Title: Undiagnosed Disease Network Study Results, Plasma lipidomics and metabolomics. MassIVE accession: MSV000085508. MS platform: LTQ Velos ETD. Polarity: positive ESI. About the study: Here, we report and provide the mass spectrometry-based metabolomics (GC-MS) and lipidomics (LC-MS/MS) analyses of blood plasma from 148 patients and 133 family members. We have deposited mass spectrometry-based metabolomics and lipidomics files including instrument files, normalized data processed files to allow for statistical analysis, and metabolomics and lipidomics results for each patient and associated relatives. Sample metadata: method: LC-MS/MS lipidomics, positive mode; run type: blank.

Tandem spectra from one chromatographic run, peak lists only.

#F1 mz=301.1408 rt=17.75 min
mz <- c(106.046, 145.024, 164.155, 184.183, 193.941, 197.240, 206.207, 226.195, 227.070, 235.202, 240.252, 241.267, 242.085, 243.029, 244.019, 245.003, 246.116, 260.107, 284.172, 285.185, 301.138)
intensity <- c(5, 5, 4, 5, 5, 8, 5, 4, 8, 4, 83, 100, 11, 12, 6, 8, 6, 6, 22, 6, 36)

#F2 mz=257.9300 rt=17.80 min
mz <- c(59.050, 104.107, 109.021, 112.121, 123.110, 127.093, 140.099, 141.093, 145.109, 148.851, 157.088, 165.149, 171.205, 181.107, 197.127, 198.171, 199.192, 200.152, 201.055, 213.097, 214.076, 215.079, 216.194, 217.082, 227.841, 239.241, 240.239, 241.234)
intensity <- c(5, 5, 7, 9, 9, 3, 6, 9, 3, 4, 13, 8, 11, 4, 13, 15, 3, 10, 6, 22, 15, 19, 5, 8, 11, 43, 94, 100)

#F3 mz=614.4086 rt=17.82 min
mz <- c(227.139, 341.160, 415.135, 528.986, 529.886, 551.118, 554.391, 556.363, 578.156, 579.259, 584.409, 585.412, 596.308, 597.343)
intensity <- c(6, 9, 40, 10, 5, 5, 8, 7, 7, 16, 14, 5, 42, 100)

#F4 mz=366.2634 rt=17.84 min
mz <- c(97.104, 123.023, 162.968, 184.168, 190.843, 193.972, 212.132, 215.106, 240.211, 241.077, 252.191, 279.061, 281.034, 284.321, 289.229, 302.149, 303.222, 305.253, 306.024, 307.190, 308.019, 309.128, 310.227, 320.315, 321.282, 322.309, 324.200, 324.928, 330.150, 331.303, 336.261, 343.189, 348.166, 349.250, 350.143, 356.928)
intensity <- c(5, 5, 7, 5, 8, 5, 5, 7, 6, 5, 6, 19, 13, 14, 5, 5, 5, 6, 12, 19, 11, 8, 6, 31, 17, 9, 15, 9, 26, 68, 7, 5, 80, 100, 5, 6)

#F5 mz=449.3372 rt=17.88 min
mz <- c(94.003, 97.991, 113.072, 194.116, 219.800, 250.777, 323.803, 328.837, 426.483)
intensity <- c(61, 56, 58, 68, 64, 66, 71, 100, 64)

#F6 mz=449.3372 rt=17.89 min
mz <- c(141.018, 159.056, 281.208, 285.008, 290.058, 309.210, 317.122, 333.176, 345.104, 349.263, 352.307, 365.078, 367.213, 369.195, 371.962, 373.106, 375.379, 385.895, 387.265, 389.097, 390.069, 391.129, 393.258, 403.421, 407.301, 413.151, 414.693, 420.370, 421.389, 422.328, 430.331, 431.306, 432.229, 433.128, 440.426, 441.240)
intensity <- c(9, 3, 4, 4, 7, 10, 7, 5, 3, 5, 3, 7, 6, 5, 3, 4, 5, 3, 8, 26, 6, 3, 8, 4, 13, 22, 8, 4, 11, 4, 8, 100, 20, 7, 18, 7)

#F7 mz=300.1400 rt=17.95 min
mz <- c(109.005, 164.098, 173.216, 198.149, 200.232, 215.056, 223.101, 239.123, 241.979, 246.209, 255.215, 258.180, 264.078, 265.170, 266.138, 273.322, 282.258, 283.126)
intensity <- c(7, 4, 7, 19, 18, 14, 19, 10, 18, 10, 4, 51, 12, 14, 20, 5, 100, 66)

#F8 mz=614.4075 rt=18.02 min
mz <- c(227.225, 341.286, 415.265, 529.100, 530.201, 554.269, 556.315, 572.452, 579.453, 584.360, 596.415, 597.413)
intensity <- c(5, 6, 29, 12, 7, 6, 8, 5, 11, 7, 45, 100)

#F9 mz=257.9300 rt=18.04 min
mz <- c(104.050, 111.043, 112.128, 127.086, 130.173, 147.127, 155.016, 161.080, 167.128, 179.189, 183.188, 184.032, 186.029, 197.007, 198.237, 199.190, 200.086, 202.226, 213.060, 215.083, 216.163, 221.193, 226.181, 239.263, 240.249, 241.096)
intensity <- c(18, 5, 6, 7, 4, 5, 14, 8, 3, 6, 26, 7, 11, 22, 18, 7, 7, 7, 8, 9, 8, 5, 17, 29, 66, 100)

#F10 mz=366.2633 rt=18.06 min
mz <- c(95.074, 100.997, 124.988, 128.038, 135.041, 148.087, 165.113, 169.081, 177.162, 190.065, 195.117, 196.982, 218.212, 240.214, 257.131, 263.118, 269.054, 277.218, 279.114, 281.114, 282.202, 292.160, 303.141, 306.076, 306.957, 308.249, 310.113, 320.262, 321.261, 322.393, 325.145, 331.387, 337.751, 347.380, 348.312, 349.283)
intensity <- c(5, 7, 6, 4, 5, 8, 4, 3, 5, 4, 4, 5, 5, 3, 6, 4, 4, 6, 7, 9, 17, 9, 5, 15, 9, 10, 9, 32, 35, 7, 8, 29, 4, 4, 75, 100)

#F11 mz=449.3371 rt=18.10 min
mz <- c(113.128, 141.033, 143.064, 155.068, 195.132, 223.267, 237.159, 239.244, 305.292, 313.262, 337.347, 339.310, 345.185, 347.284, 361.307, 363.693, 364.745, 371.331, 375.418, 379.097, 385.899, 387.139, 389.194, 390.061, 391.253, 393.310, 403.282, 404.325, 413.356, 415.304, 421.107, 431.363, 432.279, 433.215, 438.426, 440.418)
intensity <- c(3, 4, 4, 5, 3, 4, 5, 5, 5, 8, 7, 4, 3, 6, 7, 9, 5, 4, 5, 3, 13, 5, 14, 6, 21, 4, 7, 5, 17, 4, 5, 100, 13, 4, 4, 32)

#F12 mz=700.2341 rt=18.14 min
mz <- c(149.045, 223.064, 225.044, 266.999, 281.052, 285.010, 297.082, 299.062, 341.018, 355.070, 359.029, 371.101, 429.089, 682.454)
intensity <- c(6, 19, 10, 9, 29, 20, 4, 23, 21, 100, 17, 6, 9, 3)

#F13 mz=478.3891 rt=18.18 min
mz <- c(168.073, 180.107, 311.311, 343.197, 349.325, 351.234, 357.395, 364.393, 379.299, 390.400, 391.386, 393.152, 394.028, 404.396, 405.175, 414.964, 418.404, 419.228, 420.253, 421.154, 427.206, 432.977, 433.838, 435.317, 436.365, 437.266, 442.367, 443.268, 446.272, 448.204, 456.957, 459.475, 460.330, 461.317, 462.232, 469.422)
intensity <- c(8, 4, 7, 10, 8, 12, 14, 7, 4, 6, 14, 13, 7, 6, 12, 6, 11, 23, 17, 5, 5, 5, 5, 4, 8, 10, 9, 8, 13, 4, 5, 14, 100, 55, 5, 8)

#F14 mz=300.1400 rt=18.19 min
mz <- c(113.940, 163.120, 166.062, 167.034, 168.055, 169.022, 185.978, 197.112, 201.075, 213.190, 215.973, 227.046, 239.225, 240.061, 240.923, 246.977, 254.134, 258.122, 266.325, 268.033, 282.200, 283.202)
intensity <- c(19, 4, 11, 6, 24, 14, 5, 8, 11, 18, 9, 9, 13, 11, 17, 6, 30, 27, 3, 11, 73, 100)

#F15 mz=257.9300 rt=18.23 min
mz <- c(89.108, 117.159, 124.946, 137.089, 141.112, 150.092, 168.149, 170.113, 177.194, 181.164, 185.150, 197.103, 198.110, 199.118, 200.227, 201.975, 211.270, 213.215, 214.875, 216.257, 217.150, 221.103, 231.194, 239.249, 241.256, 247.957)
intensity <- c(3, 3, 5, 4, 10, 12, 4, 11, 4, 8, 4, 57, 23, 27, 18, 23, 8, 9, 42, 15, 4, 5, 20, 19, 100, 9)

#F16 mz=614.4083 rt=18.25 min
mz <- c(341.236, 415.139, 529.147, 530.072, 553.897, 554.732, 572.544, 579.294, 584.439, 585.323, 595.474, 596.436, 597.396, 614.417)
intensity <- c(1, 4, 2, 1, 1, 1, 1, 1, 1, 1, 1, 5, 14, 100)

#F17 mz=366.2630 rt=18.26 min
mz <- c(95.914, 97.101, 103.141, 109.100, 127.032, 188.027, 235.846, 284.296, 300.888, 308.065, 313.721, 320.295, 321.299, 322.713, 348.215, 349.349)
intensity <- c(7, 9, 7, 9, 5, 6, 7, 22, 6, 6, 7, 100, 37, 6, 6, 7)

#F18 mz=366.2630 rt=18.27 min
mz <- c(86.088, 97.051, 98.973, 112.058, 121.027, 177.142, 180.974, 185.018, 196.010, 221.088, 226.148, 250.164, 252.217, 255.312, 259.098, 268.250, 269.259, 278.919, 282.099, 284.340, 290.093, 303.134, 306.000, 307.181, 307.928, 309.256, 310.272, 311.128, 320.283, 322.302, 323.317, 330.145, 331.314, 338.272, 348.251, 349.284)
intensity <- c(4, 19, 4, 5, 5, 5, 5, 4, 4, 4, 7, 7, 3, 5, 4, 15, 4, 11, 11, 8, 5, 7, 10, 20, 7, 9, 10, 5, 36, 8, 4, 10, 47, 5, 71, 100)

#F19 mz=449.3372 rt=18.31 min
mz <- c(115.133, 161.814, 182.032, 224.191, 291.203, 328.835)
intensity <- c(49, 45, 57, 55, 50, 100)

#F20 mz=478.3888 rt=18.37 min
mz <- c(167.934, 226.008, 243.220, 293.158, 294.137, 327.225, 331.003, 340.407, 342.105, 343.081, 347.259, 349.282, 357.065, 358.133, 360.222, 390.354, 391.270, 392.949, 415.059, 416.068, 418.190, 419.137, 420.141, 421.141, 423.159, 432.668, 433.733, 436.379, 437.214, 438.213, 442.139, 443.255, 446.208, 460.254, 461.271, 470.166)
intensity <- c(12, 5, 4, 4, 5, 5, 4, 4, 7, 5, 10, 4, 10, 5, 6, 5, 11, 12, 8, 5, 16, 18, 7, 9, 7, 4, 6, 5, 10, 4, 7, 10, 6, 100, 50, 4)

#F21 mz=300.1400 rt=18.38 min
mz <- c(129.008, 168.085, 178.860, 180.174, 190.169, 198.201, 212.078, 240.054, 241.027, 243.281, 245.111, 247.253, 255.226, 258.825, 269.931, 282.141, 283.214)
intensity <- c(4, 10, 15, 13, 6, 4, 4, 34, 22, 9, 8, 3, 7, 17, 4, 45, 100)

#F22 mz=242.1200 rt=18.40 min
mz <- c(81.047, 115.026, 122.008, 123.013, 128.066, 135.091, 137.022, 139.025, 142.180, 155.857, 157.004, 169.091, 181.183, 182.159, 184.010, 185.063, 186.013, 200.061, 207.130, 214.139, 215.019, 224.106, 225.085, 232.871)
intensity <- c(9, 5, 5, 3, 6, 6, 5, 5, 6, 5, 4, 7, 10, 50, 6, 4, 6, 45, 24, 8, 9, 100, 31, 4)

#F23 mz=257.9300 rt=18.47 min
mz <- c(93.095, 109.119, 123.125, 124.053, 129.010, 133.138, 137.049, 141.126, 143.016, 149.141, 151.188, 154.011, 156.206, 156.989, 170.216, 174.888, 179.015, 181.189, 186.178, 194.098, 196.987, 197.894, 199.152, 203.194, 205.029, 211.243, 212.038, 213.197, 214.815, 216.040, 216.963, 225.201, 230.095, 239.194, 241.277, 257.933)
intensity <- c(5, 24, 12, 5, 11, 5, 11, 22, 7, 15, 4, 5, 6, 17, 3, 8, 14, 9, 8, 6, 21, 55, 4, 6, 4, 29, 20, 20, 28, 30, 92, 13, 28, 92, 100, 9)

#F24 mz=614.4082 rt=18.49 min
mz <- c(341.240, 415.159, 529.074, 529.921, 551.046, 554.293, 572.258, 579.478, 584.272, 595.615, 596.304, 597.330)
intensity <- c(10, 44, 13, 6, 5, 6, 14, 11, 14, 5, 33, 100)

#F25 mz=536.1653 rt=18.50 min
mz <- c(147.066, 149.045, 167.056, 221.085, 223.064, 225.043, 239.095, 281.051, 299.062, 326.966, 341.018, 344.977, 359.029, 415.037, 503.108)
intensity <- c(13, 52, 7, 14, 11, 3, 4, 100, 73, 12, 16, 17, 12, 55, 3)

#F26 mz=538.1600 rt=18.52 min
mz <- c(147.066, 149.045, 150.044, 151.042, 167.056, 169.053, 221.085, 222.086, 223.066, 225.059, 239.095, 281.051, 282.052, 283.048, 299.062, 300.062, 301.059, 326.965, 327.966, 328.963, 341.018, 342.018, 343.015, 344.975, 345.977, 346.974, 357.068, 359.028, 360.030, 361.027, 415.037, 416.038, 417.035, 505.106)
intensity <- c(22, 81, 11, 24, 12, 3, 16, 6, 12, 7, 5, 85, 38, 100, 66, 28, 76, 6, 5, 14, 9, 5, 20, 8, 7, 24, 3, 5, 4, 16, 14, 15, 100, 8)

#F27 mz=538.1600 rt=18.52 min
mz <- c(281.075, 282.070, 283.066, 299.097, 301.042, 504.235, 505.114, 521.071)
intensity <- c(9, 5, 12, 3, 3, 4, 48, 100)

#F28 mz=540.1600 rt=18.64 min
mz <- c(133.086, 147.066, 149.045, 149.063, 150.044, 151.042, 167.057, 221.082, 222.085, 223.080, 225.060, 281.051, 282.052, 283.049, 284.049, 285.046, 299.062, 300.062, 301.060, 302.060, 303.055, 324.846, 328.963, 330.960, 343.014, 344.017, 345.013, 346.973, 348.971, 361.027, 363.024, 401.784, 417.034, 418.036, 419.032, 507.107)
intensity <- c(6, 17, 64, 12, 13, 46, 6, 6, 8, 14, 7, 26, 28, 100, 30, 36, 23, 19, 79, 24, 36, 5, 10, 7, 14, 9, 16, 17, 17, 16, 9, 5, 35, 21, 86, 9)

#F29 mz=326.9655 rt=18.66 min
mz <- c(81.089, 95.116, 99.066, 110.997, 112.961, 122.987, 132.952, 137.007, 138.988, 175.058, 177.029, 199.093, 215.031, 217.178, 221.248, 227.101, 235.202, 239.108, 250.823, 252.122, 253.093, 265.207, 266.182, 267.102, 269.029, 271.196, 280.053, 281.130, 283.153, 284.965, 291.116, 295.160, 299.222, 308.159, 309.193, 310.310)
intensity <- c(5, 7, 6, 7, 7, 6, 29, 7, 5, 8, 12, 7, 13, 9, 5, 5, 9, 11, 71, 7, 55, 12, 14, 23, 5, 21, 9, 7, 9, 10, 7, 11, 7, 25, 100, 8)

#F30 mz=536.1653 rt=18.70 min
mz <- c(147.066, 149.045, 167.056, 221.085, 223.064, 225.044, 239.095, 281.051, 299.062, 326.966, 341.018, 344.977, 355.070, 359.029, 415.037)
intensity <- c(15, 54, 7, 14, 9, 3, 4, 100, 78, 13, 16, 18, 3, 11, 56)

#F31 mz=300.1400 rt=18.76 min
mz <- c(99.017, 112.096, 165.030, 185.145, 194.191, 208.214, 212.259, 240.124, 241.983, 255.904, 257.235, 258.174, 259.151, 268.147, 278.186, 282.238, 283.185)
intensity <- c(4, 7, 5, 6, 4, 3, 7, 16, 6, 6, 4, 8, 4, 9, 13, 22, 100)

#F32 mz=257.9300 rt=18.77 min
mz <- c(90.082, 124.065, 129.004, 144.047, 157.992, 159.079, 165.171, 166.192, 172.942, 178.026, 183.083, 192.174, 197.066, 198.062, 199.121, 200.175, 202.141, 213.087, 215.021, 216.135, 222.887, 225.112, 226.111, 230.220, 231.267, 236.840, 239.244, 240.133, 241.198)
intensity <- c(7, 6, 5, 5, 9, 4, 7, 5, 20, 4, 36, 5, 42, 27, 21, 5, 14, 7, 21, 12, 15, 6, 6, 21, 4, 3, 12, 88, 100)

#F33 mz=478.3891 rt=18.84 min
mz <- c(111.057, 167.924, 239.106, 255.203, 280.281, 343.213, 348.864, 355.075, 356.990, 360.115, 374.987, 391.256, 393.402, 394.129, 397.175, 405.215, 415.227, 417.733, 418.510, 419.316, 420.153, 421.147, 423.278, 433.708, 436.132, 436.894, 442.522, 443.385, 446.190, 447.196, 448.270, 460.210, 461.282, 470.036)
intensity <- c(3, 6, 3, 5, 3, 11, 12, 4, 5, 4, 4, 23, 12, 6, 5, 6, 7, 10, 17, 15, 18, 15, 3, 4, 8, 5, 6, 7, 3, 4, 4, 100, 66, 4)

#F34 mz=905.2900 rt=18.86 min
mz <- c(265.191, 341.416, 351.146, 353.093, 371.326, 385.471, 415.239, 459.271, 532.693, 605.566, 615.467, 623.384, 635.422, 649.690, 687.738, 693.637, 699.462, 735.217, 774.888, 819.911, 820.604, 823.059, 841.968, 842.733, 844.732, 845.676, 847.089, 848.222, 860.960, 866.356, 868.742, 869.473, 875.540, 886.928, 887.631, 888.660)
intensity <- c(8, 6, 4, 7, 10, 6, 5, 8, 10, 8, 6, 5, 9, 5, 7, 5, 5, 4, 5, 26, 12, 5, 5, 5, 11, 7, 13, 5, 8, 6, 5, 4, 6, 26, 100, 43)

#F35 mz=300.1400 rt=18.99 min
mz <- c(124.032, 152.844, 168.077, 171.141, 198.920, 200.144, 208.834, 223.081, 235.910, 240.109, 253.097, 256.873, 258.129, 261.977, 264.315, 266.140, 272.195, 282.148, 283.174)
intensity <- c(3, 6, 9, 5, 4, 4, 10, 13, 10, 38, 12, 8, 20, 4, 6, 7, 10, 60, 100)

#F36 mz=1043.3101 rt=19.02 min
mz <- c(267.247, 729.160, 791.475, 813.647, 823.776, 831.196, 880.018, 910.812, 925.451, 926.507, 933.400, 951.733, 958.216, 961.582, 983.229, 984.721, 994.858, 1005.557, 1007.018, 1024.709, 1025.728)
intensity <- c(67, 14, 15, 5, 9, 19, 48, 19, 14, 5, 30, 20, 52, 23, 5, 28, 16, 4, 22, 33, 100)

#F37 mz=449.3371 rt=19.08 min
mz <- c(141.003, 153.057, 164.126, 225.201, 263.074, 275.283, 291.176, 292.163, 299.231, 301.139, 309.199, 359.221, 361.319, 364.104, 369.264, 371.274, 386.792, 389.247, 390.204, 391.151, 392.122, 393.167, 405.372, 407.098, 408.263, 413.261, 413.956, 421.258, 428.330, 430.230, 431.244, 432.185, 433.127, 435.270, 439.250, 440.409)
intensity <- c(11, 7, 6, 8, 7, 7, 17, 10, 6, 6, 9, 8, 9, 8, 12, 10, 8, 40, 20, 22, 7, 6, 8, 6, 7, 15, 7, 8, 7, 8, 100, 29, 15, 6, 6, 43)

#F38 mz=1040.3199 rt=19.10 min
mz <- c(459.348, 532.378, 591.454, 598.611, 659.268, 696.172, 705.200, 706.420, 707.510, 736.237, 740.586, 760.093, 761.371, 771.474, 812.144, 870.881, 904.451, 920.189, 922.569, 938.877, 955.316, 956.111, 959.687, 963.866, 976.773, 980.806, 998.606, 1003.813, 1014.048, 1020.210, 1022.698)
intensity <- c(7, 15, 10, 29, 30, 10, 33, 29, 20, 6, 8, 9, 29, 17, 21, 6, 11, 9, 27, 6, 45, 12, 28, 4, 72, 100, 11, 13, 48, 31, 17)

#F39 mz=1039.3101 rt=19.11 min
mz <- c(278.985, 399.060, 518.312, 613.392, 623.239, 687.285, 705.469, 786.707, 791.723, 801.034, 802.743, 828.210, 830.703, 865.126, 881.974, 886.469, 893.444, 913.499, 924.302, 925.419, 951.812, 953.067, 953.968, 954.995, 976.065, 978.061, 979.801, 980.489, 982.247, 984.975, 996.061, 1002.640, 1007.480, 1010.075, 1011.040, 1020.440)
intensity <- c(46, 32, 33, 40, 51, 45, 50, 33, 37, 53, 38, 57, 41, 40, 58, 66, 42, 64, 40, 87, 59, 84, 95, 43, 62, 67, 100, 59, 35, 44, 38, 65, 56, 88, 54, 40)

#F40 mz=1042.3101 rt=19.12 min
mz <- c(269.331, 362.709, 385.086, 456.000, 676.413, 694.341, 702.801, 708.264, 715.037, 718.539, 783.697, 794.312, 889.725, 907.194, 909.835, 910.723, 911.680, 926.104, 956.556, 957.384, 958.048, 978.920, 979.976, 997.921, 998.772, 1010.378, 1023.415, 1024.985)
intensity <- c(31, 5, 23, 31, 8, 23, 4, 4, 67, 19, 18, 5, 20, 4, 16, 21, 16, 13, 69, 57, 20, 12, 23, 24, 22, 8, 25, 100)
